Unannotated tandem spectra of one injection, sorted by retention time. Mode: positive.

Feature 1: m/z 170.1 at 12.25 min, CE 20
m=68.1 i=10, m=83.1 i=12, m=95.1 i=30, m=96.1 i=100, m=97.1 i=15, m=109.1 i=33, m=124.1 i=57, m=125.1 i=9, m=126.1 i=19, m=170.1 i=42

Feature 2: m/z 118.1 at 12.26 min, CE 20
m=118.1 i=100

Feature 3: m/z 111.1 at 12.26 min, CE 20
m=83.1 i=100

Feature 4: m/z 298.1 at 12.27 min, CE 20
m=122.0 i=77, m=130.1 i=100, m=177.0 i=92, m=298.1 i=73

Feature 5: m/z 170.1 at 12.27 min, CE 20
m=83.1 i=16, m=95.1 i=28, m=96.1 i=100, m=97.1 i=23, m=109.1 i=48, m=124.1 i=53, m=125.1 i=7, m=126.1 i=27, m=170.1 i=54

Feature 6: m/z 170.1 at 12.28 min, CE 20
m=68.1 i=9, m=83.1 i=20, m=95.1 i=20, m=96.1 i=100, m=97.1 i=21, m=109.1 i=45, m=124.1 i=60, m=126.1 i=26, m=170.1 i=65

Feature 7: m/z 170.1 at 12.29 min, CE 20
m=81.0 i=6, m=83.1 i=17, m=95.1 i=25, m=96.1 i=100, m=97.1 i=22, m=109.1 i=42, m=124.1 i=53, m=125.1 i=7, m=126.1 i=18, m=170.1 i=49

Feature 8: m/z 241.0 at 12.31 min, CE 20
m=74.0 i=90, m=120.0 i=100, m=122.0 i=38, m=152.0 i=65, m=241.0 i=30

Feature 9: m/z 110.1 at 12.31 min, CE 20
m=82.1 i=100, m=83.1 i=100, m=110.1 i=69

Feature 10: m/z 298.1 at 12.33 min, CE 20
m=130.1 i=100, m=177.0 i=77

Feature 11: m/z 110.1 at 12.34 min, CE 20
m=110.1 i=100

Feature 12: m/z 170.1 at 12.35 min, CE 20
m=68.1 i=7, m=83.1 i=15, m=95.1 i=23, m=96.1 i=100, m=97.1 i=17, m=109.1 i=30, m=124.1 i=42, m=126.1 i=14, m=170.1 i=36

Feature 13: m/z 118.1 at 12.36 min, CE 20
m=118.1 i=100

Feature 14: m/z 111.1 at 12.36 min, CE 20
m=82.1 i=100, m=83.1 i=99, m=111.1 i=81

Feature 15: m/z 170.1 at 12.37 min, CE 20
m=68.1 i=7, m=83.1 i=13, m=95.1 i=23, m=96.1 i=100, m=97.1 i=21, m=109.1 i=40, m=124.1 i=46, m=125.1 i=8, m=126.1 i=25, m=170.1 i=62

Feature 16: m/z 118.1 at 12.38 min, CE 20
m=118.1 i=100

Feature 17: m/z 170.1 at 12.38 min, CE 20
m=83.1 i=10, m=95.1 i=36, m=96.1 i=100, m=97.1 i=19, m=109.1 i=35, m=124.1 i=46, m=125.1 i=7, m=126.1 i=24, m=170.1 i=37

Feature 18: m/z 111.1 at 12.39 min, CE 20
m=82.1 i=100, m=83.1 i=87, m=111.1 i=88

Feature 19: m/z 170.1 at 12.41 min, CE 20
m=68.1 i=9, m=83.1 i=15, m=95.1 i=29, m=96.1 i=100, m=97.1 i=24, m=109.1 i=41, m=124.1 i=44, m=126.1 i=24, m=170.1 i=49

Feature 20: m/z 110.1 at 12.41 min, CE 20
m=82.1 i=86, m=83.1 i=100, m=110.1 i=59

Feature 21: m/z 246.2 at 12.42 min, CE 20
m=70.1 i=20, m=88.1 i=23, m=246.2 i=100

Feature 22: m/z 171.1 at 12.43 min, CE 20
m=68.1 i=9, m=83.1 i=16, m=95.1 i=26, m=96.1 i=100, m=97.1 i=19, m=109.1 i=34, m=124.1 i=42, m=125.1 i=12, m=126.1 i=24

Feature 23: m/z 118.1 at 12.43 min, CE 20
m=118.1 i=100

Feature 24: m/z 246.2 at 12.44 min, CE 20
m=88.1 i=29, m=246.2 i=100

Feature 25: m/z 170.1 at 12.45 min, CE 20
m=68.1 i=9, m=81.0 i=7, m=83.1 i=10, m=95.1 i=35, m=96.1 i=100, m=97.1 i=22, m=109.1 i=42, m=124.1 i=36, m=126.1 i=15, m=170.1 i=52

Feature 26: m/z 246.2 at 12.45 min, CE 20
m=246.2 i=100

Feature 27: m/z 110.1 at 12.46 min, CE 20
m=82.1 i=100, m=83.1 i=65

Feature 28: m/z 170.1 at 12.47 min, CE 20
m=68.1 i=8, m=81.0 i=6, m=83.1 i=11, m=95.1 i=31, m=96.1 i=100, m=97.1 i=27, m=109.1 i=38, m=124.1 i=33, m=126.1 i=21, m=170.1 i=47

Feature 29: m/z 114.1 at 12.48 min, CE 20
m=70.1 i=100

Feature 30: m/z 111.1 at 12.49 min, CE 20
m=83.1 i=100

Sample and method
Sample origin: Homo sapiens
Mass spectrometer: Bruker Impact II QqTOF
Sample: method: HILIC; SeQuant ZIC-pHILIC Column; Bruker Impact II QqTOF; material: serum; clinical group: compensated NAFLD-related cirrhosis; chromatography: HILIC; SeQuant ZIC-pHILIC Column
Dataset: Cirrhosis-related metabolomics study
Repository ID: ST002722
